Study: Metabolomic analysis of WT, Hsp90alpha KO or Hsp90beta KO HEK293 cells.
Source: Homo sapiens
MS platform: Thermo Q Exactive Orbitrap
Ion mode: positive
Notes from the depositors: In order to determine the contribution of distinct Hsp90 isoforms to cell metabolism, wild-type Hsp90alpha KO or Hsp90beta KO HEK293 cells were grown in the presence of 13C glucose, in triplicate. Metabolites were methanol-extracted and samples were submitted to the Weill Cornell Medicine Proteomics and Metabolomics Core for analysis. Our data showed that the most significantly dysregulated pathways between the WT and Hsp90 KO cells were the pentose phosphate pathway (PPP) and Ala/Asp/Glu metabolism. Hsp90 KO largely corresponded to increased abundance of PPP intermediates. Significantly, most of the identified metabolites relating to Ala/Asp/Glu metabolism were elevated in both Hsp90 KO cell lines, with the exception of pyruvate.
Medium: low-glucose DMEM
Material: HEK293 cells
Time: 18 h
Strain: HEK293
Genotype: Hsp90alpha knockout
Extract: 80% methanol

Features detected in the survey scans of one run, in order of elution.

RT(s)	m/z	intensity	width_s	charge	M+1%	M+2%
793	284.083	1.8e5	16	-	-	-
793	200.023	1.6e5	18	-	-	-
793	267.057	1.2e5	16	-	-	-
793	199.039	9.9e4	18	-	-	-
793	324.139	9.1e4	33	-	-	-
793	249.046	8.5e4	16	-	-	-
793	538.083	6.0e4	15	-	-	-
793	71.727	5.1e4	28	-	-	-
793	185.021	4.9e4	20	-	-	-
793	137.059	4.2e4	25	-	-	-
793	242.053	4.0e4	22	-	-	-
793	98.975	3.8e4	15	-	-	-
793	589.008	3.6e4	15	-	-	-
793	199.108	3.3e4	302	-	-	-
793	311.090	3.0e4	31	-	-	-
793	263.027	2.9e4	27	-	-	-
794	247.094	3.1e5	38	-	-	-
794	357.249	2.0e5	24	1	17	-
794	206.077	2.0e5	23	-	-	-
794	594.122	1.6e5	16	-	-	-
794	261.037	1.1e5	28	-	-	-
794	591.993	7.8e4	15	-	-	-
794	578.098	5.4e4	17	-	-	-
794	167.048	5.2e4	21	-	-	-
794	508.053	5.2e4	17	-	-	-
794	516.028	5.1e4	17	-	-	-
794	774.052	4.8e4	17	-	-	-
794	573.081	4.0e4	21	-	-	-
794	179.128	3.9e4	47	-	-	-
795	165.051	3.2e5	24	-	-	-
795	182.032	1.4e5	21	-	-	-
795	278.063	9.6e4	18	-	-	-
795	552.015	4.3e4	18	-	-	-
795	314.100	4.1e4	31	-	-	-
795	629.948	3.7e4	17	-	-	-
795	548.000	3.5e4	18	-	-	-
795	333.058	3.0e4	15	-	-	-
796	337.090	7.3e4	20	-	-	-
796	600.081	3.2e4	28	-	-	-
796	318.040	2.9e4	12	-	-	-
799	392.287	4.0e4	317	-	-	-
799	248.097	3.9e4	42	-	-	-
799	490.126	3.8e4	15	-	-	-
799	386.155	2.8e4	9	-	-	-
800	252.110	8.2e4	43	-	-	-
800	279.109	5.5e4	32	-	-	-
801	917.021	1.7e5	17	1	24	22
801	335.634	3.4e4	31	-	-	-
802	408.019	1.6e5	27	-	-	-
802	195.977	7.7e4	16	-	-	-
802	922.037	3.9e4	19	-	-	-
802	939.001	3.7e4	16	-	-	-
804	912.004	1.2e5	16	1	32	40
804	97.028	3.1e4	25	-	-	-
804	161.092	3.0e4	302	-	-	-
805	425.046	3.4e5	17	-	-	-
805	426.049	2.0e5	19	-	-	-
805	409.022	1.0e5	25	-	-	-
805	502.986	6.5e4	16	-	-	-
805	364.101	4.7e4	18	-	-	-
805	814.027	3.4e4	14	-	-	-
805	933.984	3.2e4	12	-	-	-
806	426.991	1.7e5	16	1	12	-
807	744.082	3.1e5	19	1	26	10
807	432.008	1.7e5	16	1	10	-
807	831.054	4.1e4	10	-	-	-
809	749.099	6.6e4	17	-	-	-
810	134.045	8.9e4	14	-	-	-
810	428.998	4.7e4	15	-	-	-
810	430.001	3.4e4	15	-	-	-
811	177.051	1.4e5	10	-	-	-
811	362.062	6.1e4	16	-	-	-
811	645.130	4.7e4	17	-	-	-
814	199.032	3.1e4	10	-	-	-
815	263.087	7.4e4	14	-	-	-
816	179.048	1.3e5	17	-	-	-
816	102.124	3.9e4	76	-	-	-
817	351.150	1.5e5	15	1	15	13
817	243.659	5.6e4	19	-	-	-
817	348.140	5.4e4	15	-	-	-
817	293.064	3.2e4	26	-	-	-
819	426.007	1.0e5	26	-	-	-
819	176.038	3.5e4	15	-	-	-
820	299.006	3.2e4	23	-	-	-
821	156.077	3.7e5	48	1	7	-
821	243.158	2.3e5	20	-	-	-
821	277.024	2.2e5	20	-	-	-
821	273.999	5.9e4	19	-	-	-
821	431.024	4.4e4	24	-	-	-
822	328.019	4.3e4	21	-	-	-
822	904.160	3.6e4	14	-	-	-
822	155.118	3.4e4	149	-	-	-
824	292.009	3.7e5	19	1	5	-
824	407.035	1.0e5	19	-	-	-
824	153.287	4.8e4	15	-	-	-
824	711.135	3.3e4	20	-	-	-
825	191.139	4.0e4	18	-	-	-
825	968.223	3.0e4	9	2	70	-
826	274.014	7.4e4	23	-	-	-
826	408.038	6.7e4	16	-	-	-
826	192.050	6.0e4	16	-	-	-
826	735.093	3.6e4	19	-	-	-
826	484.116	3.4e4	21	-	-	-
826	291.532	3.3e4	25	-	-	-
826	613.225	3.0e4	12	-	-	-
827	458.703	4.9e4	16	2	44	-
827	184.060	3.0e4	36	-	-	-
829	313.991	3.7e4	24	-	-	-
831	395.086	6.7e4	16	-	-	-
832	802.162	4.0e4	14	-	-	-
834	657.123	5.2e4	28	-	-	-
834	512.165	4.8e4	16	-	-	-
834	308.038	4.6e4	16	-	-	-
835	190.010	1.1e5	15	-	-	-
835	187.000	4.5e4	14	-	-	-
835	330.095	4.0e4	14	-	-	-
835	207.037	3.7e4	16	-	-	-
836	211.992	8.6e4	13	-	-	-
836	270.058	7.2e4	18	-	-	-
836	208.982	3.6e4	14	-	-	-
836	233.974	3.5e4	14	-	-	-
837	473.013	3.3e4	16	-	-	-
839	238.038	2.2e5	13	1	10	-
840	467.997	1.3e5	16	-	-	-
840	590.089	7.1e4	15	-	-	-
840	442.146	5.9e4	15	-	-	-
840	169.079	2.9e4	325	-	-	-
841	364.050	1.7e5	28	-	-	-
841	189.135	5.2e4	27	-	-	-
841	358.029	4.8e4	29	-	-	-
841	595.106	3.6e4	16	-	-	-
841	917.249	3.3e4	13	1	43	-
842	581.193	9.9e4	10	1	34	-
842	596.110	5.9e4	14	-	-	-
842	452.151	5.8e4	13	-	-	-
842	488.164	5.7e4	14	-	-	-
842	812.092	4.0e4	11	-	-	-
842	516.083	3.2e4	8	-	-	-
842	172.060	3.2e4	16	-	-	-
844	259.092	1.5e5	14	1	16	-
844	343.053	1.3e5	14	-	-	-
844	287.087	1.3e5	13	-	-	-
844	299.085	8.9e4	15	-	-	-
844	626.214	7.8e4	10	1	25	-
844	612.181	5.7e4	14	-	-	-
844	158.045	4.8e4	14	-	-	-
844	322.124	4.7e4	14	-	-	-
844	241.082	3.9e4	13	-	-	-
844	653.152	3.9e4	11	-	-	-
844	320.108	3.2e4	22	-	-	-
845	609.188	1.3e5	11	1	31	-
845	447.039	1.3e5	15	-	-	-
845	408.161	8.3e4	14	-	-	-
845	349.061	7.1e4	14	-	-	-
845	350.155	3.6e4	14	-	-	-
846	437.187	1.6e5	11	1	20	-
846	183.975	5.1e4	29	-	-	-
848	115.087	2.3e5	29	-	-	-
849	567.177	2.5e5	10	1	23	10
849	589.160	7.2e4	10	-	-	-
849	155.079	5.8e4	17	-	-	-
849	206.055	3.9e4	34	-	-	-
850	330.073	1.1e5	29	-	-	-
850	355.018	9.3e4	13	-	-	-
851	161.128	2.1e5	25	1	9	-
851	234.077	4.2e4	27	-	-	-
851	164.930	3.5e4	20	-	-	-
853	142.948	1.9e5	25	-	-	-
853	640.045	6.5e4	14	-	-	-
853	240.925	5.4e4	25	-	-	-
853	369.005	3.6e4	28	-	-	-
853	525.167	2.9e4	6	-	-	-
854	307.051	3.5e4	9	-	-	-
855	553.162	4.3e4	11	-	-	-
855	330.095	4.1e4	18	-	-	-
855	378.057	3.9e4	10	-	-	-
855	313.063	2.9e4	8	-	-	-
856	271.053	2.5e5	9	1	11	-
856	291.082	5.8e4	14	-	-	-
858	100.039	3.0e4	254	-	-	-
859	142.938	3.8e4	13	-	-	-
859	752.071	3.5e4	10	-	-	-
859	747.055	3.3e4	11	-	-	-
860	356.075	1.9e5	25	-	-	-
860	612.127	7.1e4	16	1	27	-
860	733.039	4.8e4	11	-	-	-
860	471.030	3.9e4	14	-	-	-
860	466.013	3.8e4	15	-	-	-
862	445.035	8.2e4	17	-	-	-
862	102.124	3.8e4	20	-	-	-
862	617.065	2.9e4	16	-	-	-
863	448.044	6.4e4	17	-	-	-
863	738.056	4.1e4	11	-	-	-
864	446.037	9.4e4	16	-	-	-
864	172.000	3.0e4	10	-	-	-
865	213.098	9.9e4	36	-	-	-
865	781.231	6.7e4	29	1	38	-
865	570.015	6.2e4	15	-	-	-
865	152.056	5.1e4	19	-	-	-
865	933.016	4.6e4	15	-	-	-
